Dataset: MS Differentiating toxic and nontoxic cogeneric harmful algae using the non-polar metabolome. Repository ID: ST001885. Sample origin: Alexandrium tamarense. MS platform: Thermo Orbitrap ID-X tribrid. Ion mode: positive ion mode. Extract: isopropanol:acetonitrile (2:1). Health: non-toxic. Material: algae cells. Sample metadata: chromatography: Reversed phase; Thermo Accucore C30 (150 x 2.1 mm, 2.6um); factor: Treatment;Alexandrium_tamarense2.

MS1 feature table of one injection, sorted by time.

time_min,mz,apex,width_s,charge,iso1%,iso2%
1.03,630.385,1.1e6,28,-,-,-
1.03,676.390,7.9e5,15,-,-,-
1.03,547.331,7.4e5,17,-,-,-
1.04,406.224,7.6e5,5,-,-,-
1.05,458.311,3.3e6,17,1,24,-
1.05,649.467,2.4e6,3,1,38,-
1.05,470.311,2.0e6,20,-,-,-
1.05,514.337,2.0e6,26,-,-,-
1.05,586.359,1.5e6,15,-,-,-
1.05,445.299,1.1e6,17,-,-,-
1.05,512.322,1.0e6,19,-,-,-
1.05,501.325,8.0e5,13,-,-,-
1.05,672.395,7.6e5,13,-,-,-
1.05,304.212,7.1e5,3,-,-,-
1.06,237.185,4.9e6,4,1,17,-
1.06,300.253,4.1e6,4,1,20,-
1.06,518.332,3.0e6,16,1,34,-
1.06,530.332,2.6e6,19,-,-,-
1.06,412.306,1.8e6,24,-,-,-
1.06,546.364,1.6e6,29,1,35,-
1.06,484.327,1.6e6,24,-,-,-
1.07,526.337,8.7e5,24,-,-,-
1.07,425.290,8.1e5,14,-,-,-
1.07,520.348,7.6e5,18,-,-,-
1.07,446.311,4.3e6,6,1,25,-
1.07,393.286,3.7e6,3,1,21,-
1.07,421.317,2.7e6,3,1,22,-
1.07,351.217,2.7e6,4,1,26,-
1.07,477.380,2.6e6,3,1,31,-
1.07,463.364,2.5e6,3,1,26,-
1.07,376.259,2.4e6,3,-,-,-
1.07,383.243,2.3e6,16,1,32,-
1.07,574.359,2.1e6,17,-,-,-
1.07,542.332,1.4e6,22,-,-,-
1.07,600.374,1.1e6,29,-,-,-
1.07,618.385,1.0e6,35,-,-,-
1.07,611.347,8.0e5,2,-,-,-
1.07,441.285,7.4e5,11,-,-,-
1.08,472.327,2.8e6,25,1,28,-
1.08,277.143,2.8e6,3,-,-,-
1.08,340.212,1.7e6,3,-,-,-
1.08,402.321,1.6e6,22,-,-,-
1.08,267.196,1.5e6,9,-,-,-
1.08,401.253,1.1e6,4,-,-,-
1.08,608.328,1.1e6,3,-,-,-
1.08,576.374,8.8e5,30,-,-,-
1.08,598.395,7.7e5,37,-,-,-
1.09,311.222,3.3e6,12,1,25,-
1.09,544.348,2.1e6,20,-,-,-
1.09,374.290,1.9e6,13,1,30,-
1.09,648.395,7.2e5,30,-,-,-
1.10,356.280,4.1e6,10,1,21,-
1.10,330.264,3.3e6,7,1,23,-
1.10,398.290,1.6e6,23,-,-,-
1.10,355.248,1.5e6,10,-,-,-
1.10,343.295,9.2e5,2,-,-,-
1.10,269.295,8.4e5,3,-,-,-
1.10,221.190,7.1e5,3,-,-,-
1.11,558.385,2.5e6,4,1,27,48
1.11,249.185,2.1e6,5,-,-,-
1.11,602.411,1.8e6,3,1,34,-
1.11,327.253,1.3e6,6,-,-,-
1.11,646.437,9.2e5,3,-,-,-
1.12,488.322,3.7e6,18,1,31,-
1.12,514.359,2.5e6,4,1,26,66
1.12,470.332,2.5e6,3,1,34,-
1.12,285.206,2.5e6,6,-,-,-
1.12,634.380,8.2e5,26,-,-,-
1.13,402.285,3.4e6,20,1,19,-
1.13,426.306,1.6e6,3,-,-,-
1.13,382.280,1.5e6,3,-,-,-
1.13,490.337,1.3e6,21,1,32,-
1.13,281.211,1.1e6,17,-,-,-
1.13,399.274,9.7e5,10,-,-,-
1.14,416.301,3.1e6,25,1,29,-
1.14,500.322,2.5e6,20,-,-,-
1.14,502.337,2.4e6,30,1,27,-
1.14,444.332,2.2e6,31,1,28,-
1.14,323.222,1.7e6,12,-,-,-
1.14,558.364,1.6e6,28,1,38,-
1.14,562.359,1.6e6,15,1,33,-
1.14,335.219,9.2e5,4,-,-,-
1.14,387.236,8.3e5,2,-,-,-
1.14,1069.716,8.3e5,5,1,51,-
1.14,545.351,8.0e5,18,-,-,-
1.14,251.164,7.7e5,4,-,-,-
1.14,395.279,7.1e5,24,-,-,-
1.15,430.316,3.1e6,29,1,26,-
1.15,442.316,3.0e6,16,-,-,-
1.15,428.301,2.9e6,21,-,-,-
1.15,498.343,1.4e6,28,-,-,-
1.15,502.316,9.7e5,3,-,-,-
1.15,540.353,8.2e5,26,-,-,-
1.16,316.248,2.5e6,4,-,-,-
1.16,470.348,2.3e6,29,1,28,-
1.16,530.369,1.9e6,34,1,33,-
1.16,299.222,1.4e6,11,-,-,-
1.16,440.337,1.3e6,31,1,26,-
1.16,570.364,1.1e6,27,-,-,-
1.16,614.390,9.8e5,33,-,-,-
1.16,468.332,7.6e5,29,-,-,-
1.17,344.280,3.5e6,9,1,21,-
1.17,646.380,1.1e6,25,-,-,-
1.17,674.411,7.1e5,30,-,-,-
1.18,456.332,2.0e6,31,-,-,-
1.18,584.379,8.3e5,26,-,-,-
1.18,505.225,7.8e5,3,-,-,-
1.18,269.211,5.1e6,4,1,22,-
1.18,378.212,4.4e6,3,1,20,-
1.18,251.201,3.0e6,4,1,21,-
1.18,406.244,2.9e6,3,1,23,-
1.18,339.253,2.2e6,6,-,-,-
1.18,369.264,1.6e6,18,1,25,-
1.18,504.353,1.2e6,32,-,-,-
1.18,388.306,1.2e6,20,-,-,-
1.18,387.193,1.1e6,3,-,-,-
1.18,632.400,8.8e5,33,-,-,-
1.18,418.316,7.3e5,19,-,-,-
1.19,321.242,9.6e5,11,-,-,-
1.19,356.316,8.2e5,4,-,-,-
1.19,404.301,7.8e5,21,-,-,-
1.21,644.400,8.3e5,30,-,-,-
1.22,432.332,1.0e6,13,-,-,-
1.23,542.369,1.6e6,33,-,-,-
1.23,295.190,1.3e6,7,-,-,-
1.23,690.370,1.3e6,3,1,35,-
1.23,958.552,1.2e6,8,-,-,-
1.23,630.421,8.6e5,32,-,-,-
1.24,504.317,2.4e6,26,-,-,-
1.24,458.348,2.0e6,35,-,-,-
1.24,572.379,1.3e6,35,1,38,-
1.24,381.264,1.0e6,6,-,-,-
1.25,325.237,3.7e6,8,1,21,-
1.25,426.321,1.6e6,14,-,-,-
1.25,307.227,8.6e5,18,-,-,-
1.26,263.201,2.0e6,4,1,19,-
1.26,346.295,1.2e6,5,-,-,-
1.26,341.269,1.2e6,12,-,-,-
1.26,526.374,9.4e5,32,1,43,-
1.27,486.343,2.6e6,30,-,-,-
1.28,1121.659,3.2e6,4,1,56,21
1.28,1143.640,8.4e5,4,1,83,-
1.29,1138.685,1.2e6,4,1,79,-
1.30,337.237,2.2e6,8,1,22,-
1.30,344.243,1.1e6,4,-,-,-
1.30,267.159,9.1e5,4,-,-,-
1.30,349.199,8.3e5,3,-,-,-
1.30,628.406,7.3e5,34,1,49,-
1.30,281.175,2.7e6,3,1,15,-
1.30,313.201,1.8e6,4,-,-,-
1.30,277.180,1.6e6,4,-,-,-
1.30,249.149,1.5e6,3,-,-,-
1.30,327.217,1.4e6,4,-,-,-
1.31,400.306,5.0e6,9,1,24,-
1.31,295.227,4.6e6,4,1,18,-
1.31,328.285,3.8e6,6,-,-,-
1.31,414.321,3.7e6,20,1,32,-
1.31,283.227,3.0e6,7,-,-,-
1.31,500.358,2.0e6,36,-,-,-
1.31,460.327,1.9e6,25,-,-,-
1.31,340.285,1.4e6,4,-,-,-
1.31,556.384,1.2e6,35,-,-,-
1.31,602.390,1.1e6,32,-,-,-
1.31,1069.716,1.0e6,4,1,77,-
1.31,454.316,9.9e5,24,-,-,-
1.31,582.400,7.1e5,17,-,-,-
1.32,692.385,4.8e6,3,1,28,7
1.32,383.279,3.0e6,4,1,27,-
1.32,514.374,1.7e6,34,1,33,-
1.32,265.216,1.7e6,6,-,-,-
1.32,488.358,1.5e6,39,1,31,-
1.32,586.395,1.1e6,36,-,-,-
1.34,304.300,2.3e6,3,1,30,-
1.34,958.552,1.7e6,3,1,56,-
1.34,510.343,1.1e6,4,1,38,-
1.36,384.311,3.2e6,14,1,28,-
1.36,474.342,2.2e6,23,1,22,-
1.37,642.421,7.8e5,35,-,-,-
1.37,518.369,7.5e5,35,-,-,-
1.38,484.363,2.0e6,26,1,30,-
1.38,398.363,1.5e6,5,1,38,-
1.38,558.400,1.2e6,51,-,-,-
1.38,540.389,8.0e5,32,-,-,-
1.39,279.232,4.4e6,3,1,17,-
1.39,384.347,3.2e6,4,1,22,-
1.39,444.368,2.4e6,7,-,-,-
1.39,616.406,1.1e6,33,-,-,-
1.39,404.337,8.0e5,6,-,-,-
1.39,363.289,7.5e5,9,-,-,-
1.40,492.353,2.3e6,3,1,28,-
1.40,323.258,8.9e5,10,-,-,-
1.40,644.437,7.9e5,28,-,-,-
1.41,532.384,7.9e5,23,-,-,-
1.42,572.416,1.1e6,26,-,-,-
1.42,588.411,8.1e5,36,-,-,-
1.42,445.372,7.7e5,7,-,-,-
1.43,528.317,3.7e6,3,1,34,-
1.43,358.295,3.3e6,7,-,-,-
1.43,416.337,2.5e6,8,1,21,-
1.43,277.216,2.0e6,6,1,16,-
1.43,349.237,7.4e5,3,-,-,-
1.44,372.311,4.7e6,7,1,23,-
1.44,327.253,1.4e6,8,1,22,-
1.44,399.253,1.2e6,3,1,28,-
1.44,452.301,1.1e6,9,1,33,-
1.44,309.242,1.0e6,16,-,-,-
1.44,462.321,8.9e5,3,-,-,-
1.44,401.269,8.9e5,10,1,36,-
1.45,369.300,7.5e5,9,-,-,-
1.46,586.416,1.8e6,3,1,28,-
1.46,630.442,1.1e6,3,1,39,-
1.46,674.469,7.7e5,3,-,-,-
1.47,397.295,9.3e5,19,-,-,-
1.48,498.364,1.9e6,3,1,27,-
1.48,542.390,1.8e6,3,1,31,-
1.48,458.384,1.4e6,15,-,-,-
1.48,454.337,9.8e5,3,-,-,-
1.48,487.382,7.7e5,12,-,-,-
1.49,472.363,3.0e6,9,-,-,-
1.49,365.269,9.0e5,10,-,-,-
1.50,384.274,1.2e6,3,-,-,-
1.50,410.311,8.2e5,3,-,-,-
1.51,512.394,1.8e6,13,1,41,-
1.51,506.369,1.7e6,3,-,-,-
1.51,718.401,8.7e5,3,1,27,-
1.52,536.358,3.8e6,3,1,33,-
1.52,474.306,1.1e6,4,-,-,-
1.52,332.331,1.0e6,3,-,-,-
1.52,473.367,7.7e5,23,-,-,-
1.52,335.258,1.2e6,4,-,-,-
1.52,602.426,7.7e5,27,-,-,-
1.53,279.232,1.9e6,4,1,20,-
1.53,544.384,1.6e6,36,-,-,-
1.53,388.212,1.3e6,3,-,-,-
1.53,384.347,1.3e6,3,1,26,-
1.53,343.304,1.2e6,4,-,-,-
1.53,351.253,1.1e6,4,1,23,-
1.53,298.246,8.8e5,4,-,-,-
1.54,530.332,4.0e6,3,1,28,-
1.54,512.358,1.9e6,4,1,35,-
1.54,442.389,1.9e6,7,1,28,-
1.54,428.373,1.5e6,13,1,28,-
1.54,570.400,1.1e6,41,-,-,-
1.54,658.452,8.3e5,15,-,-,-
1.54,377.266,8.2e5,6,1,30,-
1.55,267.172,5.0e6,3,1,13,-
1.55,386.326,3.9e6,5,1,23,-
1.55,354.277,1.1e6,3,-,-,-
1.55,368.292,8.0e5,3,-,-,-
1.56,358.295,3.4e6,4,1,19,-
1.56,303.195,9.9e5,4,-,-,-
1.58,412.342,2.2e6,9,1,23,-
1.58,367.284,2.1e6,6,1,22,-
1.59,398.326,4.8e6,4,1,25,-
1.59,353.269,2.7e6,4,1,18,-
1.59,426.358,2.7e6,4,1,32,-
1.59,440.373,2.1e6,4,-,-,-
1.59,454.389,2.0e6,5,1,30,-
1.59,528.389,1.8e6,41,-,-,-
1.59,468.405,1.7e6,4,1,35,-
1.59,381.300,1.6e6,4,1,29,-
1.59,498.379,1.5e6,24,-,-,-
1.59,600.411,1.1e6,31,-,-,-
1.59,614.426,9.1e5,25,-,-,-
1.59,307.190,8.9e5,3,-,-,-
1.59,554.405,8.5e5,19,1,33,-
1.59,385.295,7.4e5,6,-,-,-
1.60,456.368,3.3e6,15,1,28,-
1.60,332.331,2.9e6,3,1,28,-
1.60,500.395,1.5e6,19,-,-,-
1.60,430.353,1.3e6,6,1,35,-
1.60,474.379,1.1e6,17,1,36,-
1.60,411.310,9.3e5,15,1,30,69
1.60,460.363,7.7e5,13,-,-,-
1.61,454.353,1.9e6,5,1,29,-
1.61,384.274,1.7e6,5,1,28,-
1.61,484.400,1.7e6,13,-,-,-
1.61,468.368,1.3e6,18,1,48,-
1.61,542.441,7.8e5,5,-,-,-
1.62,412.306,2.9e6,4,1,22,-
1.62,291.232,1.2e6,6,1,23,-
1.62,269.248,1.0e6,3,-,-,-
1.62,367.248,7.6e5,4,-,-,-
1.64,249.185,3.0e6,3,1,13,-
1.64,356.316,2.6e6,4,1,26,-
1.64,295.190,2.5e6,3,1,20,-
1.64,385.270,1.4e6,3,-,-,-
1.64,703.440,9.9e5,4,1,33,-
1.64,231.174,9.4e5,3,-,-,-
1.64,293.248,8.5e5,8,-,-,-
1.65,363.214,4.4e6,4,1,19,-
1.65,486.355,3.3e6,3,1,19,-
1.65,311.258,3.1e6,7,1,22,-
1.65,444.308,1.8e6,3,-,-,-
1.65,500.371,1.7e6,3,1,32,-
1.68,205.086,2.2e6,3,1,13,-
1.68,476.358,2.1e6,3,1,30,-
1.68,301.141,1.6e6,3,-,-,-
1.68,704.516,1.1e6,3,1,39,-
1.68,388.342,9.5e5,6,1,29,-
1.69,660.489,2.3e6,3,1,39,-
1.70,305.211,1.1e6,4,-,-,-
1.70,382.332,7.4e5,4,1,29,-
1.71,616.463,4.4e6,3,1,40,-
1.71,374.290,7.9e5,6,-,-,-
1.72,584.356,2.9e6,3,1,35,-
1.72,337.274,2.5e6,6,1,33,-
1.72,425.326,1.6e6,7,1,31,-
1.73,533.366,1.7e6,3,1,20,-
1.73,556.348,1.0e6,3,1,54,-
1.74,337.237,3.1e6,3,-,-,-
1.74,489.340,2.8e6,3,-,-,-
1.74,277.180,2.3e6,3,-,-,-
1.74,512.416,1.1e6,4,-,-,-
1.75,309.206,4.8e6,3,-,-,-
1.75,354.264,4.0e6,3,1,25,-
1.75,423.332,1.5e6,4,1,29,-
1.75,173.449,8.1e5,5,-,-,-
1.75,468.389,4.4e6,3,1,19,-
1.76,520.384,1.3e6,4,-,-,-
1.76,422.384,1.2e6,3,-,-,-
1.76,349.237,8.2e5,3,-,-,-
1.77,313.235,1.6e6,3,-,-,-
1.77,542.405,1.5e6,19,-,-,-
1.78,568.421,7.2e5,32,-,-,-
1.79,664.384,1.4e6,10,1,40,-
1.80,356.316,1.7e6,4,-,-,-
1.80,341.269,1.4e6,7,1,28,-
1.80,305.247,1.1e6,7,-,-,-
1.80,482.332,7.7e5,3,-,-,-
1.81,426.394,4.7e6,3,1,32,-
1.81,386.326,3.3e6,7,-,-,-
1.81,440.410,3.2e6,3,1,30,-
1.81,321.279,2.2e6,3,1,18,-
1.81,486.415,2.2e6,6,1,31,-
1.81,476.358,2.2e6,3,1,25,-
1.81,383.316,2.0e6,10,1,24,-
1.81,500.395,1.9e6,17,-,-,-
1.81,556.421,1.5e6,29,-,-,-
1.81,540.426,1.3e6,35,-,-,-
1.81,586.431,1.1e6,32,-,-,-
1.81,482.384,1.0e6,11,-,-,-
1.81,834.579,9.6e5,2,-,-,-
1.81,628.442,8.8e5,19,-,-,-
1.81,672.468,7.5e5,18,-,-,-
1.81,680.379,7.5e5,8,-,-,-
1.82,544.363,3.5e6,3,1,38,-
1.83,746.526,3.3e6,3,1,34,-
1.83,790.552,2.0e6,3,1,33,-
1.83,612.411,9.0e5,4,-,-,-
1.84,458.384,1.8e6,9,-,-,-
1.84,291.232,1.4e6,4,-,-,-
1.84,564.389,1.3e6,3,1,32,-
1.84,269.248,7.6e5,5,-,-,-
1.85,414.358,4.1e6,12,-,-,-
1.85,456.405,2.2e6,7,1,27,-
1.85,369.300,1.9e6,6,1,23,-
1.85,411.347,1.3e6,4,-,-,-
1.85,516.426,1.1e6,6,-,-,-
1.85,598.431,9.4e5,20,-,-,-
1.86,403.233,3.1e6,3,1,20,-
1.86,448.290,3.1e6,3,1,22,-
1.86,351.289,1.1e6,7,1,23,-
1.86,425.215,8.3e5,2,-,-,-
1.87,391.282,1.5e6,3,-,-,-
1.87,505.350,1.2e6,4,-,-,-
1.87,619.403,1.2e6,3,-,-,-
1.87,491.334,1.0e6,4,-,-,-
1.87,731.467,9.2e5,2,-,-,-
1.87,486.379,2.2e6,15,-,-,-
1.87,575.377,2.2e6,3,-,-,-
1.87,351.253,1.8e6,3,1,28,-
1.87,461.324,9.0e5,4,-,-,-
1.87,726.513,7.2e5,5,-,-,-
1.88,325.274,4.6e6,3,1,23,-
1.88,531.350,3.3e6,3,1,25,-
1.88,370.332,3.3e6,4,1,21,-
1.88,307.263,1.2e6,3,-,-,-
1.88,766.531,9.1e5,2,-,-,-
1.89,438.343,4.7e6,4,1,20,-
1.89,487.324,2.3e6,3,1,23,21
1.89,352.285,2.0e6,3,1,30,-
1.89,412.379,1.7e6,4,-,-,-
1.89,275.201,1.6e6,3,-,-,-
1.89,722.505,1.1e6,3,1,29,-
1.89,614.463,1.1e6,16,-,-,-
1.89,712.442,8.7e5,6,-,-,-
1.89,342.300,8.0e5,4,-,-,-
1.90,641.188,3.2e6,3,1,37,-
1.90,443.298,2.5e6,3,1,25,-
1.90,534.400,2.1e6,4,1,32,-
1.90,399.272,1.6e6,3,-,-,-
1.90,678.479,1.2e6,4,1,39,-
1.90,466.374,1.0e6,3,-,-,-
1.90,825.557,9.2e5,5,1,53,-
1.90,422.348,7.8e5,4,-,-,-
1.91,381.300,2.6e6,3,1,16,-
1.91,426.358,2.5e6,13,1,37,-
1.91,514.410,2.0e6,15,-,-,-
1.91,394.316,1.9e6,6,1,24,-
